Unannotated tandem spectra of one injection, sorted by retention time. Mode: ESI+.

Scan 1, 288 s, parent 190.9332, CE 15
112.0634, 16
123.0194, 27
135.0432, 100
150.9386, 16
151.9072, 26
152.0050, 14
174.8555, 16
175.9329, 28
189.0688, 20

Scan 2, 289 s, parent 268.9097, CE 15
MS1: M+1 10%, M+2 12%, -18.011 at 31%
95.0844, 62
97.9661, 66
123.0795, 69
132.9042, 65
137.9657, 66
148.0428, 52
149.9042, 84
149.9088, 81
150.9137, 69
155.8595, 58
156.8924, 93
157.0923, 55
157.8769, 72
171.8852, 100
172.8649, 52
190.8678, 72
210.8790, 55
212.8843, 66
212.9454, 61
216.8927, 75
218.9361, 52
225.0933, 66

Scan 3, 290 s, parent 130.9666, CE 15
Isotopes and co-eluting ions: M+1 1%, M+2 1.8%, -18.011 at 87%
97.9560, 100

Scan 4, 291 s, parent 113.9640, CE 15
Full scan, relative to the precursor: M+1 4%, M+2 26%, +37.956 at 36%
57.8900, 100
61.9283, 56
72.0684, 69
74.9520, 54
90.8887, 41
91.0036, 73
93.8611, 40
107.9104, 46
108.9803, 58
110.8958, 46

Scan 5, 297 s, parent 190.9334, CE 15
80.9397, 49
109.9044, 67
109.9657, 100
132.9033, 33
135.0428, 33
150.9180, 62
153.9338, 62
156.0240, 91
166.0625, 33

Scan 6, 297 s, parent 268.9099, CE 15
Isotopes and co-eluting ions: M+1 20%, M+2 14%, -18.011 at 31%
84.9628, 35
88.0243, 44
109.9682, 25
115.0550, 34
132.9030, 29
139.0072, 42
149.9091, 25
162.8846, 36
182.1182, 69
188.8624, 42
189.9625, 22
190.8793, 27
191.8692, 34
196.9140, 26
199.9263, 39
200.9516, 30
205.8409, 30
209.8716, 51
210.8822, 100
212.1113, 21
214.0119, 34
233.0695, 21

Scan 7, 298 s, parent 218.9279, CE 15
130.9250, 20
133.1008, 51
133.9094, 26
133.9136, 23
134.9416, 100
142.0629, 24
143.0720, 46
150.0393, 34
150.9117, 34
150.9815, 24
151.9188, 18
158.0595, 20
162.8949, 18
168.9274, 42
204.0654, 18
207.1062, 24

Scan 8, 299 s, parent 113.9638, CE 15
71.0240, 97
74.8741, 83
91.0151, 100
103.9025, 53
107.0296, 63
109.0303, 87

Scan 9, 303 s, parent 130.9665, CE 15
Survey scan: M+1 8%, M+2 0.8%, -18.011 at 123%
59.9297, 72
74.0973, 88
98.9627, 84
99.9468, 100
113.9617, 81

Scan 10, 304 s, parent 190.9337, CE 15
66.9339, 13
72.9381, 17
93.0512, 18
104.0140, 20
107.0454, 37
107.0516, 27
108.0543, 24
119.0345, 49
122.0790, 19
124.0211, 22
132.9066, 32
147.0410, 41
149.0835, 27
150.9116, 26
152.0144, 48
159.1177, 22
173.1813, 18
184.0668, 100
187.9250, 38

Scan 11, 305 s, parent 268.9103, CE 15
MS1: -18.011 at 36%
98.0306, 66
113.9639, 45
132.9017, 83
136.0620, 66
139.8672, 89
153.9119, 63
155.8565, 42
160.8838, 71
163.8416, 43
164.9266, 43
165.1873, 60
166.8290, 86
187.8777, 80
192.9197, 80
198.0824, 54
198.9001, 83
207.9744, 43
208.8670, 63
210.8789, 100
212.0486, 46
212.1902, 65
257.8398, 74

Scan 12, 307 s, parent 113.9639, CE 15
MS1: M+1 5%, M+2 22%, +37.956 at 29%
50.9806, 25
52.0580, 51
52.0675, 22
56.9179, 35
76.0325, 100
76.0897, 30
96.0524, 39
102.8637, 26
103.1376, 33
103.9540, 28
107.0231, 25

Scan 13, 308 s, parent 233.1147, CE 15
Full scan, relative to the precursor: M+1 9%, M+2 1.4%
72.9364, 8
84.9596, 8
95.0194, 10
130.9089, 5
131.0861, 6
132.9030, 100
133.9131, 36
149.9017, 12
149.9074, 27
150.9160, 36
152.9158, 9
164.9178, 6
167.9157, 23
167.9199, 6
168.9204, 9
168.9281, 7
174.9683, 8
177.9030, 10
188.0635, 6
195.9155, 16
213.9205, 9
222.1001, 7

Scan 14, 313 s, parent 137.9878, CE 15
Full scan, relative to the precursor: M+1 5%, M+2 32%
96.9613, 100

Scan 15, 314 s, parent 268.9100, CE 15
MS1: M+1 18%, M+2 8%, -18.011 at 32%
72.9373, 35
112.9002, 27
129.0887, 24
132.9015, 25
146.9769, 22
151.9146, 24
155.8593, 33
157.8932, 30
158.8861, 40
166.9363, 33
176.9303, 30
178.9476, 19
189.9614, 100
190.9638, 39
192.8685, 20
192.8737, 53
198.9320, 31
207.9542, 19
210.0434, 26
222.9206, 67
223.1041, 26
246.9000, 21

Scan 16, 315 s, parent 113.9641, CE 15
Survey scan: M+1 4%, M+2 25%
51.0394, 24
52.9101, 30
67.9073, 100
73.9551, 24
74.9577, 51
84.0226, 27
92.8691, 58
100.9073, 34

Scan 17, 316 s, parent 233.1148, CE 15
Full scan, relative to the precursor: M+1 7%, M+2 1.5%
131.9179, 6
132.9045, 100
133.9113, 29
141.0716, 5
144.0779, 5
149.9070, 31
150.9143, 40
151.9209, 12
154.8983, 7
167.9175, 8
168.9253, 14
168.9297, 5
169.9201, 7
175.8917, 4
177.9027, 7
190.0417, 5
194.9937, 6
195.9157, 20
197.7920, 6
219.8212, 6
224.0445, 5
233.1153, 12

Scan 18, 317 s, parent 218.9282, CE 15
116.9242, 36
118.9207, 72
133.1007, 36
140.9584, 70
143.0729, 36
151.9379, 50
160.0785, 30
177.0495, 50
177.9055, 40
188.9138, 100
190.9300, 50
200.9271, 40

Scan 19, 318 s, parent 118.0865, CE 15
118.2123, 100

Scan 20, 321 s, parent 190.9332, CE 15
107.0499, 100
132.9039, 89
132.9697, 25
134.0582, 29
134.8920, 21
135.0428, 99
177.8960, 19

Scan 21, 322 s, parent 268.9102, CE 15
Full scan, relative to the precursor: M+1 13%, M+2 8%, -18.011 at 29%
123.9276, 40
129.1017, 44
130.9068, 31
132.9031, 56
134.8977, 31
137.8722, 54
148.9233, 33
153.8652, 38
157.8898, 100
158.8907, 65
166.9363, 100
168.9245, 44
173.8600, 50
177.0352, 60
179.0390, 38
187.8976, 29
198.9299, 29
209.8756, 32
210.9186, 37
212.9410, 58
219.8055, 42

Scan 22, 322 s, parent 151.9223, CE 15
99.9779, 29
108.0231, 39
113.9620, 100

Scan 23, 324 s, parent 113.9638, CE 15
63.9605, 96
77.9366, 100
78.8714, 70
78.9968, 74
98.1131, 66
98.9386, 61

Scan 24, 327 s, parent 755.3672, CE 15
129.0654, 45
137.8526, 47
159.0947, 63
211.8797, 49
229.8491, 59
231.0975, 71
242.0901, 76
281.1204, 100
301.1157, 56
346.9181, 50
355.3288, 54
609.4039, 46
615.6388, 52
657.6561, 79
689.6962, 54
711.6042, 50
717.8505, 68
727.0531, 62
746.6006, 69
747.6855, 48
751.3679, 84
751.6268, 54

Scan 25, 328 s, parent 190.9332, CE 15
107.0460, 26
129.0724, 48
132.9051, 92
135.0420, 26
135.0469, 100
153.0649, 58

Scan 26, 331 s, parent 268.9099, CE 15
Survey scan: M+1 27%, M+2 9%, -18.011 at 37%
117.9331, 34
120.9556, 30
132.9042, 50
140.8660, 30
149.9111, 100
150.9085, 64
163.9256, 36
169.9361, 34
172.9249, 86
178.9130, 74
187.8777, 46
190.8920, 40
193.8688, 40
199.9310, 44
200.1473, 54
206.1565, 56
210.8540, 30
210.8808, 33
210.8874, 64
218.7970, 30
246.9049, 34

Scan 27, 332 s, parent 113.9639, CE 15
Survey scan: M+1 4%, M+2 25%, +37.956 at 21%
58.0552, 100
98.0978, 48
99.8788, 59
105.1169, 67

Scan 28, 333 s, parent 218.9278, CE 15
120.9540, 100
121.1020, 37
128.0637, 35
132.9051, 65
133.0782, 45
133.9063, 53
136.9262, 29
142.0644, 67
143.0741, 65
149.9310, 29
151.9254, 41
161.1177, 29
173.7894, 35
178.9088, 51
199.1656, 47
200.8563, 29
209.8693, 35
217.0858, 31

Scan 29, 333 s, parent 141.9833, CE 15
57.9355, 98
101.0871, 43
117.0693, 100

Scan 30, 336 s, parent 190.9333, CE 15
115.9712, 56
137.0941, 81
150.9183, 32
151.9163, 100
182.8973, 89

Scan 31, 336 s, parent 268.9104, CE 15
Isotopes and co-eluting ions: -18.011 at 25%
129.0498, 39
133.9139, 47
145.0654, 100
148.8766, 71
155.8570, 61
169.8718, 58
172.8758, 68
173.9927, 63
179.8440, 84
192.9127, 47
193.9437, 87
194.8613, 50
195.9074, 39
198.9289, 87
201.8575, 100
211.8306, 68
211.8822, 42
212.8784, 58
263.7746, 53
266.2912, 63

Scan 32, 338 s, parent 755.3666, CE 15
118.0123, 63
142.1238, 67
185.1288, 47
221.0995, 58
266.1114, 44
283.0817, 79
331.2568, 47
334.1530, 53
351.1347, 56
373.0956, 51
454.2377, 100
509.4732, 79
588.2617, 58
604.2683, 88
612.0104, 65
641.5312, 86
661.3666, 47
680.0000, 47
684.5961, 74
696.2078, 95
710.6656, 51
750.8647, 93

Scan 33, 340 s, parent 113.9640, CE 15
50.2221, 30
51.8829, 32
55.9019, 44
58.8775, 27
61.5308, 24
62.2499, 24
63.5266, 57
63.7432, 25
66.5249, 100
73.4309, 25
75.7508, 24
83.5413, 51
95.5977, 29
96.8366, 29
96.9262, 36
103.9760, 41
109.7104, 25

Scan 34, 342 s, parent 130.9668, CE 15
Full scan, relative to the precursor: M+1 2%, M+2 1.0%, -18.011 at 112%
86.9406, 86
124.9615, 100

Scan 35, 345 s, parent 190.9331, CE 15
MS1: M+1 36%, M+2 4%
77.0384, 40
107.0494, 30
119.0498, 19
135.0450, 100
143.8590, 29

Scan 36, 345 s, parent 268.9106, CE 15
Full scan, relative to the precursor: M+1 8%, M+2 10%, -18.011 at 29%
72.9374, 45
88.0228, 35
109.0546, 43
130.0774, 41
132.9043, 45
139.8640, 80
150.9137, 48
158.8918, 43
160.8841, 90
161.0355, 50
166.9352, 43
167.9179, 58
180.9215, 52
185.8839, 58
192.8652, 45
192.9928, 55
194.8669, 43
198.9343, 100
208.9014, 40
211.8804, 45

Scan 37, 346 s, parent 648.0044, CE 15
87.1011, 40
121.0395, 26
163.0873, 33
192.0678, 31
211.1163, 53
220.0715, 39
229.1208, 36
260.1225, 58
337.0742, 58
337.1563, 33
366.1965, 100
375.1928, 65
405.2072, 32
415.2560, 32
424.4005, 40
454.7471, 54
515.7104, 61
531.2739, 67
548.6950, 63
556.2723, 36
588.4702, 53
632.3104, 46

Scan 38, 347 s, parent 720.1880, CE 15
117.1072, 24
133.1412, 24
153.0490, 23
158.0911, 23
238.1026, 32
240.8595, 28
302.0989, 25
307.1581, 30
332.1720, 32
360.4220, 21
410.7294, 30
442.2288, 27
442.2586, 22
476.2144, 23
497.2721, 28
580.6921, 28
589.2891, 21
647.1810, 31
707.9647, 76
709.7521, 42
715.7701, 67
720.1963, 100

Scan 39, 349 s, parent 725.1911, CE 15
255.1272, 61
304.1138, 48
404.2093, 44
471.6735, 57
497.3046, 38
502.1661, 45
531.0085, 43
572.3121, 75
578.5784, 40
580.6365, 47
610.3346, 44
623.3286, 45
627.6583, 48
651.5743, 46
665.3425, 40
670.8494, 54
673.6078, 40
684.3843, 48
691.3834, 45
707.2828, 52
713.8716, 100
715.0203, 62

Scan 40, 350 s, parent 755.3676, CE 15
86.0980, 84
115.0889, 43
129.1021, 40
138.0571, 45
219.1169, 43
270.1108, 39
322.0246, 51
355.2338, 48
392.1821, 39
446.0382, 78
504.6750, 54
540.6356, 39
553.2654, 40
559.7789, 76
585.2474, 100
619.6760, 39
628.5811, 43
649.7089, 49
665.8184, 39
685.2477, 39
731.6868, 39
751.3677, 66

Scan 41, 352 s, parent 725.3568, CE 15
86.0952, 30
86.0983, 27
240.0245, 47
393.3953, 31
472.7866, 30
500.5021, 53
530.2902, 32
557.7831, 27
573.6581, 27
600.2708, 31
635.3102, 43
642.5761, 67
643.8053, 29
660.3140, 44
671.8609, 100
681.3401, 40
713.5456, 79
714.3675, 62
714.5321, 66
715.1687, 84
715.7883, 78
725.3571, 39

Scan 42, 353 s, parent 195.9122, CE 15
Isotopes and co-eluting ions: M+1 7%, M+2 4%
72.9371, 100
109.9931, 17
115.9623, 20
116.9313, 15
120.9506, 26
123.0806, 30
138.9663, 47
150.0910, 22
154.0627, 19
154.9821, 31
167.0747, 23

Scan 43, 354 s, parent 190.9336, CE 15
107.0485, 100
132.9051, 13
135.0447, 44
135.0489, 25
142.9672, 19
166.0658, 22

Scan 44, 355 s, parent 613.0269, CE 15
70.0668, 44
144.8255, 56
145.1740, 100
185.8201, 52
201.1245, 57
261.2741, 45
332.9173, 55
369.9064, 60
388.9979, 81
398.3694, 65
403.2702, 46
435.0540, 82
441.8746, 43
447.3498, 86
476.2119, 44
507.1770, 58
528.8480, 53
556.9963, 51
603.8099, 49
608.1654, 58
608.5142, 59
610.0135, 46

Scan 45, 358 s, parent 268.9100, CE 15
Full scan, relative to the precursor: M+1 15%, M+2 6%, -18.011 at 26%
72.9374, 55
84.0808, 44
112.9022, 21
124.0761, 63
132.9058, 100
137.8680, 29
141.0735, 30
142.9306, 37
150.9044, 40
151.1731, 49
155.8563, 31
155.8620, 28
167.8745, 23
172.9132, 47
189.8661, 40
212.1297, 28
215.0972, 20
230.0459, 30
232.8302, 27

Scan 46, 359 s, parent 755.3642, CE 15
120.0830, 66
129.0661, 49
183.1152, 33
240.1322, 36
254.1437, 36
541.7851, 38
557.2673, 37
558.2716, 34
572.2825, 37
580.3129, 36
608.7109, 65
611.5686, 46
615.5834, 38
631.2906, 36
643.0663, 78
649.8192, 34
655.8546, 100
666.8491, 73
676.3389, 38
682.2192, 45
716.0391, 33
726.0352, 33

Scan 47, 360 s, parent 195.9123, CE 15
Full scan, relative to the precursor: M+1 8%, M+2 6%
58.0713, 25
60.0418, 48
72.9393, 25
73.9121, 71
75.0027, 34
91.0179, 25
113.9384, 28
113.9652, 38
120.9554, 24
131.1339, 81
135.0247, 24
135.9594, 26
137.0941, 100
137.1734, 38
150.1568, 52
150.8891, 39
154.1947, 29
156.9639, 30
160.8981, 71
167.0757, 56
177.8224, 51
187.9703, 29

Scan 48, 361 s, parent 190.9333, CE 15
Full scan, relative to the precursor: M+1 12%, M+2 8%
100.9529, 60
104.9568, 39
107.0493, 100
113.9606, 26
118.9187, 49
119.0837, 32
132.9039, 83
135.0489, 38
150.9145, 62
168.9241, 28

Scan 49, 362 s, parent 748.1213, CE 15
84.0439, 29
86.0979, 23
120.0803, 36
136.0764, 27
185.0944, 24
241.1283, 38
270.1127, 24
397.8597, 30
457.1805, 26
634.8328, 81
635.0861, 34
663.2525, 29
666.8590, 23
669.8279, 44
679.1738, 27
688.3420, 33
710.3602, 47
737.2464, 62
739.3994, 26
746.0051, 100
746.1138, 33
746.1307, 28

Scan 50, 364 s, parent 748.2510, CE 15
86.0955, 72
120.0821, 59
191.1473, 41
213.0881, 63
231.1249, 56
687.8418, 62
688.3638, 53
690.9971, 42
696.1786, 62
714.8712, 66
715.3695, 68
715.6561, 73
716.4921, 48
717.3682, 60
724.8100, 45
726.1713, 48
728.0792, 44
743.7491, 39
746.0035, 100
746.3592, 58
746.6276, 52
748.2586, 46

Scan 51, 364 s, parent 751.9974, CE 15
138.1607, 100
200.0670, 50
242.9894, 87
340.1175, 40
382.0105, 53
622.1650, 48
635.0776, 57
688.3387, 50
688.8427, 47
718.1123, 48
719.8461, 74
726.8532, 55
743.4928, 65
744.3878, 67
746.3961, 64
746.6400, 40
748.4968, 47
748.7504, 51
750.2164, 41
750.2397, 72
750.3557, 42
750.3798, 43

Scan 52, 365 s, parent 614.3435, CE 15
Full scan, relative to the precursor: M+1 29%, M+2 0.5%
118.0139, 36
167.1566, 40
195.0903, 52
218.1339, 36
222.1245, 38
227.1748, 41
278.2255, 59
316.1201, 38
466.6865, 48
491.6966, 41
492.0499, 38
494.4831, 75
497.8192, 100
499.4174, 44
503.4877, 62
504.1435, 78
540.7837, 50
551.0344, 45
554.2585, 38
556.0540, 61
574.3026, 59
599.6165, 70

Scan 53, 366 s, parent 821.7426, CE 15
86.0966, 100
120.0798, 52
318.1892, 47
468.1704, 42
597.3359, 43
601.2438, 46
628.6288, 83
679.3224, 60
682.8588, 53
751.6324, 63
753.6183, 62
782.2883, 52
782.3043, 69
782.7852, 41
784.7999, 56
790.1955, 68
799.3812, 47
799.6514, 41
805.7508, 93
805.8604, 67
807.4222, 64
814.3823, 65

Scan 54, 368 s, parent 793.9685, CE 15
129.1015, 30
130.1043, 29
690.8768, 27
693.0500, 30
693.8846, 36
695.6606, 30
699.9984, 42
726.8235, 36
729.4896, 26
759.5021, 45
777.6411, 48
790.5151, 32
790.6215, 25
790.6371, 50
790.6972, 43
791.9556, 100
791.9846, 57
792.0627, 80
792.0831, 33
792.1771, 31
792.1962, 54
792.2953, 97

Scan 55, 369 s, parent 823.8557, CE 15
86.0977, 37
120.0810, 36
129.1011, 29
192.0525, 31
611.6274, 40
629.3358, 34
643.3407, 31
724.3973, 37
742.8604, 29
742.9694, 30
752.8015, 55
756.3434, 31
762.7925, 36
782.7938, 54
792.1846, 42
807.7438, 54
809.9817, 52
820.0374, 49
820.8134, 36
820.9013, 35
822.3138, 42
823.8499, 100

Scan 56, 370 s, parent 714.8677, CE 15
70.0657, 41
110.0704, 58
120.0825, 95
129.1048, 45
173.1279, 49
241.1365, 66
256.1807, 39
587.8192, 39
593.0708, 52
620.8849, 72
648.1696, 42
650.8698, 40
653.3655, 74
683.6080, 76
684.7109, 81
691.5385, 62
693.0609, 57
693.7006, 39
693.7247, 54
700.7003, 41
702.3559, 100
711.8777, 54

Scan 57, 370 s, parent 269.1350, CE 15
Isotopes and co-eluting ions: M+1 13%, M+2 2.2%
72.9374, 18
109.9675, 14
130.9111, 12
132.9017, 18
137.0824, 9
151.9216, 15
152.0614, 9
153.0562, 10
156.0585, 11
157.9676, 18
160.8703, 12
166.0253, 16
166.9329, 28
167.9925, 9
174.8668, 9
192.8712, 13
210.0464, 21
217.9622, 19
241.1109, 20
255.0242, 83
255.1271, 12
269.1357, 100

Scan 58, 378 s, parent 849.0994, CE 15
84.0447, 71
84.0809, 73
86.0964, 48
110.0713, 82
120.0814, 90
129.1015, 57
136.0753, 100
658.6949, 40
761.2756, 38
767.6247, 50
811.1191, 54
813.2209, 37
815.6695, 34
829.4746, 72
833.6854, 39
844.4952, 70
845.1940, 38
845.9166, 53
846.3779, 43
846.7886, 44
846.9068, 55
847.4066, 36

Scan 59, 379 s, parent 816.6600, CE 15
110.0678, 62
120.0810, 92
129.0673, 51
159.0988, 50
242.0785, 50
389.2251, 55
425.1886, 48
428.2135, 50
512.7112, 60
593.0703, 100
623.5298, 50
626.5278, 46
671.7911, 66
683.8299, 65
701.3609, 68
703.6879, 61
724.3804, 63
746.8133, 45
771.1812, 50
777.2103, 62
777.5932, 45
792.1444, 51

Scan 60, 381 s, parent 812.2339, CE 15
120.0819, 54
136.0772, 59
621.1814, 60
730.7614, 53
734.9791, 67
736.5140, 47
744.0870, 46
761.2429, 62
764.9982, 51
779.1541, 62
780.0312, 72
782.4198, 50
786.9272, 60
790.2784, 46
790.3936, 70
795.0358, 100
805.4088, 44
805.7873, 50
806.5507, 51
807.1431, 76
808.5959, 52
810.3165, 41

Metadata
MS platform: Waters SYNAPT G2-S
